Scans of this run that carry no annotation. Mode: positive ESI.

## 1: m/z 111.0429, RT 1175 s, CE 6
m/z & I(rel) (%) \\
110.0686 & 2 \\
111.0429 & 100 \\
111.0793 & 4 \\
111.2140 & 1 \\

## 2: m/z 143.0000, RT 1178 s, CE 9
m/z & I(rel) (%) \\
100.0448 & 37 \\
111.0447 & 95 \\
112.9484 & 25 \\
117.0687 & 100 \\
142.9993 & 65 \\

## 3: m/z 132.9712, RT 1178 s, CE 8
m/z & I(rel) (%) \\
114.9457 & 100 \\
116.0510 & 61 \\
116.9284 & 48 \\
117.0169 & 35 \\
132.9706 & 47 \\

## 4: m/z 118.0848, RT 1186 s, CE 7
m/z & I(rel) (%) \\
100.0205 & 1 \\
118.0846 & 100 \\

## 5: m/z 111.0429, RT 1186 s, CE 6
m/z & I(rel) (%) \\
110.0104 & 1 \\
110.0595 & 1 \\
111.0426 & 100 \\
111.0791 & 5 \\

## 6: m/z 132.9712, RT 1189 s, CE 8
m/z & I(rel) (%) \\
104.0518 & 28 \\
105.0667 & 27 \\
106.0615 & 48 \\
113.9607 & 100 \\
115.0120 & 71 \\
115.9652 & 11 \\
116.9924 & 41 \\

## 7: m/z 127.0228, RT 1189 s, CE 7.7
m/z & I(rel) (%) \\
102.9499 & 27 \\
109.0295 & 48 \\
109.0992 & 16 \\
127.0201 & 100 \\

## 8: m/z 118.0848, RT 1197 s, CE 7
m/z & I(rel) (%) \\
100.0275 & 2 \\
116.0562 & 3 \\
118.0852 & 100 \\

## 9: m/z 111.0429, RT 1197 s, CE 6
m/z & I(rel) (%) \\
109.0593 & 2 \\
111.0427 & 100 \\

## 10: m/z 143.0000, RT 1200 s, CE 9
m/z & I(rel) (%) \\
100.0344 & 70 \\
102.9517 & 100 \\
103.9537 & 87 \\
124.0860 & 40 \\
124.9666 & 62 \\
126.0160 & 65 \\
127.0223 & 49 \\
128.0804 & 71 \\

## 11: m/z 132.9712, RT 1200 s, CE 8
m/z & I(rel) (%) \\
102.0895 & 45 \\
103.0524 & 89 \\
113.9612 & 100 \\
114.0132 & 70 \\
115.0045 & 69 \\
132.9706 & 51 \\

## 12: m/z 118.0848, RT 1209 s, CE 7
m/z & I(rel) (%) \\
116.9617 & 3 \\
118.0285 & 3 \\
118.0845 & 100 \\

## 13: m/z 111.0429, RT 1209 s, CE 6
m/z & I(rel) (%) \\
110.0690 & 1 \\
111.0430 & 100 \\
111.0777 & 5 \\
111.0982 & 3 \\

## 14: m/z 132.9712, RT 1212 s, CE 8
m/z & I(rel) (%) \\
105.0310 & 21 \\
107.0475 & 100 \\
113.9681 & 42 \\
114.9814 & 31 \\
115.0845 & 8 \\
132.9746 & 15 \\

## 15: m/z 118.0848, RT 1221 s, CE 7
m/z & I(rel) (%) \\
118.0627 & 6 \\
118.0847 & 100 \\

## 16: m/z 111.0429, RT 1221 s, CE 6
m/z & I(rel) (%) \\
110.0700 & 3 \\
111.0432 & 100 \\
111.0771 & 5 \\

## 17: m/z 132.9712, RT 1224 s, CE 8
m/z & I(rel) (%) \\
105.0667 & 42 \\
105.9523 & 27 \\
113.9611 & 100 \\
114.9448 & 73 \\
114.9821 & 85 \\
115.0058 & 41 \\
132.9706 & 59 \\

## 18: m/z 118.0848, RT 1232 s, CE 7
m/z & I(rel) (%) \\
115.0047 & 1 \\
118.0845 & 100 \\

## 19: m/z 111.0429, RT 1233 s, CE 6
m/z & I(rel) (%) \\
110.0690 & 2 \\
110.0947 & 6 \\
111.0428 & 100 \\
111.0796 & 10 \\
111.1004 & 1 \\

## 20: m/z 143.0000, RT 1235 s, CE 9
m/z & I(rel) (%) \\
100.0329 & 67 \\
100.9324 & 53 \\
102.0649 & 53 \\
102.9623 & 30 \\
102.9832 & 23 \\
103.9523 & 24 \\
110.0178 & 15 \\
117.0678 & 62 \\
127.0282 & 5 \\
143.0003 & 100 \\

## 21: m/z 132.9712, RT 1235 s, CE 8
m/z & I(rel) (%) \\
104.0449 & 11 \\
107.0464 & 24 \\
113.9634 & 87 \\
114.0027 & 65 \\
114.9448 & 100 \\
132.9744 & 29 \\

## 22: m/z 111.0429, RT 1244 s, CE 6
m/z & I(rel) (%) \\
110.0556 & 2 \\
110.9733 & 3 \\
111.0432 & 100 \\
111.0796 & 3 \\

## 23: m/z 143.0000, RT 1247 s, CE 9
m/z & I(rel) (%) \\
100.0349 & 31 \\
102.0086 & 27 \\
102.0544 & 100 \\
109.0263 & 78 \\
111.0398 & 58 \\
125.0373 & 22 \\
125.0631 & 47 \\
127.0227 & 74 \\

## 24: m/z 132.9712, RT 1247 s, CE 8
m/z & I(rel) (%) \\
105.0667 & 35 \\
107.0477 & 82 \\
113.9611 & 21 \\
114.9634 & 31 \\
115.0013 & 100 \\

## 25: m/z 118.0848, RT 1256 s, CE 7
m/z & I(rel) (%) \\
100.9316 & 1 \\
118.0847 & 100 \\

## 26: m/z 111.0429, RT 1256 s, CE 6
m/z & I(rel) (%) \\
110.0580 & 2 \\
110.9707 & 3 \\
111.0428 & 100 \\
111.0805 & 4 \\

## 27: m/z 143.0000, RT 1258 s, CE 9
m/z & I(rel) (%) \\
100.0320 & 66 \\
100.9337 & 36 \\
114.9914 & 13 \\
116.0601 & 77 \\
117.0640 & 100 \\
123.9487 & 41 \\
126.0121 & 70 \\
127.0221 & 51 \\
130.0752 & 14 \\
141.1285 & 72 \\
143.0001 & 49 \\

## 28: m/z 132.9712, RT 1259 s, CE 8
m/z & I(rel) (%) \\
107.0470 & 49 \\
113.9632 & 100 \\
114.9656 & 29 \\
116.0525 & 32 \\
116.9935 & 17 \\
132.9707 & 39 \\

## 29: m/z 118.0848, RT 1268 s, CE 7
m/z & I(rel) (%) \\
118.0533 & 1 \\
118.0847 & 100 \\

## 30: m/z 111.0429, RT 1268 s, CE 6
m/z & I(rel) (%) \\
111.0431 & 100 \\
111.0766 & 5 \\

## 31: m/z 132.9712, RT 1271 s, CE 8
m/z & I(rel) (%) \\
105.0698 & 60 \\
107.0140 & 49 \\
113.9602 & 100 \\
114.0899 & 44 \\
114.9448 & 25 \\
116.0519 & 39 \\
116.9956 & 48 \\
132.9706 & 47 \\

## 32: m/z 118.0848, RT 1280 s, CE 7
m/z & I(rel) (%) \\
100.9316 & 1 \\
118.0847 & 100 \\

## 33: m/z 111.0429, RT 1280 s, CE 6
m/z & I(rel) (%) \\
110.0582 & 4 \\
110.9734 & 1 \\
111.0430 & 100 \\
111.0798 & 5 \\

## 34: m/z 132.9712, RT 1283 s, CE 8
m/z & I(rel) (%) \\
100.9421 & 92 \\
103.9555 & 61 \\
108.0396 & 71 \\
116.0526 & 100 \\

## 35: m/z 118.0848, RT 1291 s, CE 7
m/z & I(rel) (%) \\
101.0156 & 2 \\
118.0848 & 100 \\

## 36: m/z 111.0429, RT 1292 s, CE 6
m/z & I(rel) (%) \\
110.0726 & 1 \\
110.9088 & 3 \\
111.0433 & 100 \\
111.0798 & 12 \\
111.1458 & 1 \\

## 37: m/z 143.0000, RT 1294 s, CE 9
m/z & I(rel) (%) \\
101.0296 & 12 \\
101.0369 & 17 \\
102.9977 & 31 \\
103.9531 & 81 \\
124.0378 & 17 \\
125.0208 & 100 \\
143.0001 & 99 \\

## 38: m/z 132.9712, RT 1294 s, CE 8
m/z & I(rel) (%) \\
113.9618 & 81 \\
116.0151 & 47 \\
116.0526 & 26 \\
116.9926 & 100 \\
117.0448 & 29 \\
132.9743 & 22 \\

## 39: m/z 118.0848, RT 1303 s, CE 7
m/z & I(rel) (%) \\
101.0156 & 1 \\
102.0332 & 1 \\
118.0849 & 100 \\

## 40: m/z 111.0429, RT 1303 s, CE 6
m/z & I(rel) (%) \\
110.0723 & 2 \\
111.0428 & 100 \\
111.0802 & 5 \\

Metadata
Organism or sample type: Homo sapiens
Acquired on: Agilent 6550 QTOF
Material: follicular fluid
Method: RPLC positive mode
Sample: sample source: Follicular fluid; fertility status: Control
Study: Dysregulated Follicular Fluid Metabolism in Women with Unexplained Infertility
